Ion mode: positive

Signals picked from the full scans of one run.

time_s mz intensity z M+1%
739 128.955 2.3e1 - -
739 181.995 4.5e0 - -
739 313.912 1.2e1 - -
740 114.022 6.1e0 - -
740 187.983 5.1e0 - -
740 130.969 1.8e1 - -
740 415.292 9.9e0 - -
740 140.471 5.1e0 - -
740 196.995 3.0e0 - -
741 137.964 9.2e0 - -
741 130.010 7.1e0 - -
741 102.511 5.5e0 - -
741 143.958 3.1e1 - -
741 142.961 7.2e0 - -
742 282.904 3.0e0 - -
742 128.952 2.4e1 - -
742 195.995 5.1e0 - -
743 169.976 1.1e1 - -
743 101.972 5.1e0 - -
743 108.021 3.8e0 - -
743 112.519 2.1e1 - -
743 130.966 1.5e1 - -
743 171.990 6.1e0 - -
744 223.991 1.8e1 - -
744 341.369 4.1e0 - -
745 101.074 1.5e1 - -
745 433.247 8.1e0 - -
745 112.428 3.0e0 - -
745 111.522 4.3e1 - -
745 241.889 2.0e1 - -
745 112.082 5.1e0 - -
746 128.953 2.8e1 - -
746 109.518 5.1e0 - -
747 433.239 5.1e0 - -
748 112.516 1.9e1 - -
748 137.969 1.4e1 - -
748 117.962 1.0e1 - -
748 180.003 3.0e0 - -
749 171.991 5.1e0 - -
749 142.991 1.2e1 - -
749 169.991 6.1e0 - -
749 149.963 5.3e0 - -
749 130.006 5.1e0 - -
749 111.586 3.0e0 - -
750 102.094 5.1e0 - -
750 309.895 4.1e0 - -
750 130.969 1.8e1 - -
750 415.291 4.1e0 - -
751 183.973 6.3e0 - -
751 185.995 6.1e0 - -
752 165.986 1.6e1 - -
752 100.014 1.4e1 - -
752 110.520 5.1e0 - -
752 473.352 1.6e1 - -
752 242.881 8.1e0 - -
752 561.383 5.1e0 - -
752 102.506 4.1e0 - -
753 101.010 9.9e0 - -
753 110.976 5.1e0 - -
753 259.899 3.0e0 - -
753 128.952 1.8e1 - -
753 125.966 1.6e1 - -
753 108.965 6.1e0 - -
753 161.976 5.1e0 - -
753 114.980 4.1e0 - -
754 522.358 3.8e1 - -
754 115.968 2.8e1 - -
754 138.980 1.1e1 - -
754 126.965 4.1e0 - -
754 280.910 3.0e0 - -
754 556.446 1.1e1 - -
754 117.965 1.0e1 - -
755 158.005 9.1e0 - -
755 137.970 1.5e1 - -
755 124.962 9.1e0 - -
756 113.016 2.5e1 - -
756 512.410 1.7e1 - -
756 517.373 1.0e1 - -
756 303.881 9.1e0 - -
756 109.517 5.1e0 - -
757 223.995 2.4e1 - -
757 145.954 1.7e1 - -
757 245.887 1.4e1 - -
757 286.902 7.1e0 - -
757 180.973 3.0e0 - -
758 513.409 7.0e0 - -
758 100.014 1.3e1 - -
759 523.364 1.4e1 - -
759 100.957 7.9e0 - -
760 149.026 2.5e1 - -
760 112.515 2.1e1 - -
760 101.507 1.3e1 - -
760 394.346 5.1e0 - -
760 163.992 5.1e0 - -
760 141.961 3.8e1 - -
761 522.366 3.7e1 - -
761 137.964 1.4e1 - -
761 128.951 1.2e1 - -
761 267.891 4.1e0 - -
761 115.967 2.6e1 - -
761 468.390 1.8e1 - -
761 114.068 4.1e0 - -
762 156.989 1.2e1 - -
762 284.911 1.0e1 - -
762 110.521 6.1e0 - -
762 510.279 5.1e0 - -
762 149.946 4.7e0 - -
764 101.013 6.1e0 - -
764 482.397 5.1e0 - -
764 215.892 3.0e0 - -
764 337.280 4.2e1 - -
765 468.383 1.6e1 - -
765 130.965 1.3e1 - -
765 507.241 3.0e0 - -
766 182.969 3.0e1 - -
766 274.858 6.1e0 - -
766 100.015 1.6e1 - -
766 159.962 8.6e0 - -
766 108.968 7.1e0 - -
767 186.978 3.4e1 - -
767 429.322 3.2e1 - -
767 102.006 5.1e0 - -
767 386.313 4.1e0 - -
767 108.522 4.1e0 - -
767 223.992 2.3e1 - -
768 407.342 1.3e1 - -
768 517.365 1.1e1 - -
768 213.905 9.1e0 - -
768 185.984 4.1e0 - -
768 513.396 4.1e0 - -
768 172.007 3.2e0 - -
768 600.471 3.0e0 - -
768 112.521 2.5e1 - -
768 142.986 1.3e1 - -
768 102.130 7.1e0 - -
768 364.332 4.1e0 - -
769 158.006 1.1e1 - -
769 262.880 3.0e0 - -
769 122.963 3.0e0 - -
770 112.517 2.3e1 - -
770 144.980 1.1e1 - -
770 112.621 3.0e0 - -
770 102.036 5.1e0 - -
770 111.485 4.1e0 - -
771 165.985 1.8e1 - -
771 128.948 1.1e1 - -
771 241.887 2.9e1 - -
771 139.024 7.1e0 - -
772 154.970 2.0e1 - -
772 258.886 1.1e1 - -
772 385.290 1.8e1 - -
772 313.907 1.1e1 - -
772 491.279 9.1e0 - -
772 102.507 5.1e0 - -
772 199.986 4.1e0 - -
773 223.990 1.8e1 - -
773 156.995 1.6e1 - -
773 109.520 5.1e0 - -
773 215.886 5.1e0 - -
774 111.981 1.1e1 - -
774 102.507 5.1e0 - -
774 101.068 1.3e1 - -
775 101.967 8.1e0 - -
775 482.418 4.9e0 - -
775 460.412 3.0e0 - -
775 140.465 6.8e0 - -
775 727.446 3.0e0 - -
776 113.965 3.2e1 - -
776 140.996 3.1e1 - -
776 385.297 2.1e1 - -
776 158.005 9.5e0 - -
776 109.514 6.1e0 - -
776 129.953 3.0e0 - -
776 243.884 1.7e1 - -
776 286.922 6.8e0 - -
776 407.312 6.6e0 - -
777 149.033 8.6e0 - -
777 141.955 2.7e1 - -
777 114.015 5.1e0 - -
777 102.097 4.1e0 - -
778 182.964 4.1e1 - -
778 141.986 3.2e1 - -
778 114.079 4.1e0 - -
778 575.431 4.1e0 - -
778 302.983 3.0e0 - -
778 146.976 5.1e0 - -
778 111.972 4.1e0 - -
779 100.012 2.1e1 - -
779 137.969 1.2e1 - -
779 267.899 7.1e0 - -
779 114.977 5.1e0 - -
779 640.184 4.1e0 - -
780 101.074 1.4e1 - -
780 140.958 1.3e1 - -
780 241.889 2.4e1 - -
780 614.469 5.1e0 - -
780 108.022 5.1e0 - -
780 109.970 3.0e0 - -
781 102.030 5.1e0 - -
782 338.276 1.4e1 - -
782 565.185 5.1e0 - -
782 337.277 3.4e1 - -
782 239.887 4.1e0 - -
782 111.651 3.0e0 - -
783 526.424 1.0e1 - -
783 100.010 1.9e1 - -
783 117.961 1.0e1 - -
783 114.076 6.9e0 - -
784 156.985 1.2e1 - -
784 241.884 2.2e1 - -
784 223.985 2.1e1 - -
784 154.965 1.7e1 - -
784 101.971 5.1e0 - -
784 341.892 3.0e0 - -
785 385.297 1.5e1 - -
785 101.507 1.1e1 - -
785 319.287 7.1e0 - -
785 144.981 1.0e1 - -
786 115.966 2.8e1 - -
786 165.987 2.0e1 - -
786 101.014 7.9e0 - -
786 102.511 7.1e0 - -
786 256.925 9.1e0 - -
786 111.979 8.5e0 - -
786 224.992 7.0e0 - -
786 109.525 4.1e0 - -
787 241.888 2.8e1 - -
787 142.993 1.7e1 - -
787 113.620 3.0e0 - -
787 112.517 3.0e1 - -
787 101.008 1.0e1 - -
787 196.001 9.6e0 - -
787 169.976 5.1e0 - -
787 146.958 3.0e0 - -
788 158.964 3.6e1 - -
788 102.126 4.1e0 - -
788 139.471 4.1e0 - -
788 201.971 3.0e0 - -
788 140.998 3.3e1 - -
788 243.888 3.2e1 - -
788 128.951 1.4e1 - -
789 171.149 5.1e0 - -
789 112.970 8.1e0 - -
789 112.462 4.1e0 - -
790 100.959 6.1e0 - -
790 153.131 4.1e0 - -
791 243.891 2.6e1 - -
791 142.987 2.0e1 - -
792 382.346 3.0e0 - -
792 140.472 4.1e0 - -
793 125.971 1.0e1 - -
793 172.991 5.1e0 - -
793 112.084 4.1e0 - -
793 114.018 9.6e0 - -
794 491.273 1.3e1 - -
794 102.126 9.1e0 - -
794 108.972 3.0e0 - -
795 493.153 5.1e0 - -
795 101.071 1.9e1 - -
795 531.384 9.1e0 - -
795 160.977 4.1e0 - -
795 149.958 3.0e0 - -
796 113.966 2.7e1 - -
796 243.888 3.6e1 - -
796 110.515 3.1e0 - -
797 483.279 2.5e1 - -
797 178.993 8.1e0 - -
797 284.915 1.3e1 - -
798 223.994 2.5e1 - -
798 117.961 1.5e1 - -
798 100.958 8.1e0 - -
800 101.068 1.2e1 - -
801 165.985 1.8e1 - -
801 142.990 1.6e1 - -
801 137.965 1.1e1 - -
801 102.510 7.4e0 - -
801 505.255 2.5e1 - -
801 110.017 2.2e1 - -
801 100.013 1.8e1 - -
802 153.946 4.7e0 - -
802 158.964 2.9e1 - -
802 641.106 6.1e0 - -
803 270.095 1.8e1 - -
803 290.608 1.4e1 - -
803 258.910 7.1e0 - -
803 101.963 6.1e0 - -
803 101.507 1.3e1 - -
803 538.216 6.4e0 - -
804 112.516 3.4e1 - -
804 130.968 9.1e0 - -
804 271.097 7.2e0 - -
804 113.016 3.4e1 - -
804 115.969 2.6e1 - -
804 531.400 7.1e0 - -
805 241.888 2.7e1 - -
805 145.955 2.1e1 - -
806 142.994 1.8e1 - -
806 166.977 5.9e0 - -
806 187.986 6.1e0 - -
807 505.244 2.2e1 - -
807 111.972 5.1e0 - -
807 101.958 5.1e0 - -
807 101.073 2.2e1 - -
807 128.951 1.1e1 - -
807 102.505 7.0e0 - -
807 109.021 3.0e0 - -
808 110.020 2.6e1 - -
808 337.276 2.0e1 - -
808 284.915 1.9e1 - -
808 302.975 1.5e1 - -
808 124.969 6.1e0 - -
808 179.990 4.1e0 - -
808 241.884 2.2e1 - -
808 196.000 8.1e0 - -
809 182.969 3.9e1 - -
809 161.977 9.1e0 - -
809 244.888 8.1e0 - -
809 138.976 1.2e1 - -
809 304.972 9.2e0 - -
809 114.009 6.1e0 - -
809 578.176 5.1e0 - -
810 112.970 9.1e0 - -
811 145.957 2.8e1 - -
811 790.603 6.1e0 - -
812 466.278 1.1e1 - -
812 117.960 1.1e1 - -
813 465.266 3.5e1 - -
814 141.958 2.9e1 - -
814 102.507 6.1e0 - -
814 338.271 6.1e0 - -
814 337.276 1.6e1 - -
814 137.966 1.1e1 - -
814 271.102 9.1e0 - -
815 115.967 2.9e1 - -
815 111.978 1.8e1 - -
816 145.954 2.6e1 - -
816 110.019 2.4e1 - -
816 245.884 2.0e1 - -
817 158.963 2.6e1 - -
818 223.989 2.2e1 - -
818 100.962 6.1e0 - -
819 101.508 1.2e1 - -
819 144.983 1.1e1 - -
819 282.918 8.1e0 - -
819 391.810 5.1e0 - -
819 158.966 3.1e1 - -
819 141.958 2.5e1 - -
819 417.246 1.4e1 - -
820 140.994 3.8e1 - -
820 270.099 1.7e1 - -
820 178.990 7.1e0 - -
820 186.975 4.0e1 - -
820 165.989 1.7e1 - -
820 137.967 9.1e0 - -
820 291.888 7.1e0 - -
820 259.896 4.1e0 - -
821 834.627 5.4e0 - -
821 505.252 2.2e1 - -
821 142.985 1.6e1 - -
822 312.262 2.9e1 - -
822 140.999 3.4e1 - -
822 101.073 2.2e1 - -
822 291.603 6.1e0 - -
823 114.012 7.1e0 - -
823 450.398 9.1e0 - -
824 112.518 3.6e1 - -
824 256.920 1.1e1 - -
824 101.506 1.1e1 - -
824 140.957 8.4e0 - -
824 102.127 8.1e0 - -
824 101.011 8.7e0 - -
824 702.534 8.1e0 - -
825 223.993 3.1e1 - -
826 312.267 1.4e1 - -
826 291.898 5.8e0 - -
826 391.280 6.1e0 - -
827 243.883 3.9e1 - -
827 487.375 1.2e1 - -
827 149.023 4.3e0 - -
828 835.610 6.1e0 - -
828 311.262 4.3e1 - -
828 101.511 1.2e1 - -
829 245.886 1.7e1 - -
829 114.019 8.1e0 - -
829 178.985 4.7e0 - -
829 113.964 1.9e1 - -
829 142.992 1.8e1 - -
829 117.961 1.4e1 - -
829 101.965 6.1e0 - -
830 417.248 8.8e0 - -
830 834.608 7.1e0 - -
830 112.515 2.8e1 - -
830 102.509 7.1e0 - -
831 746.579 1.5e1 - -
831 125.968 9.1e0 - -
831 112.963 9.1e0 - -
831 751.509 7.5e0 - -
831 159.974 7.1e0 - -
832 182.967 3.9e1 - -
832 592.585 3.0e0 - -
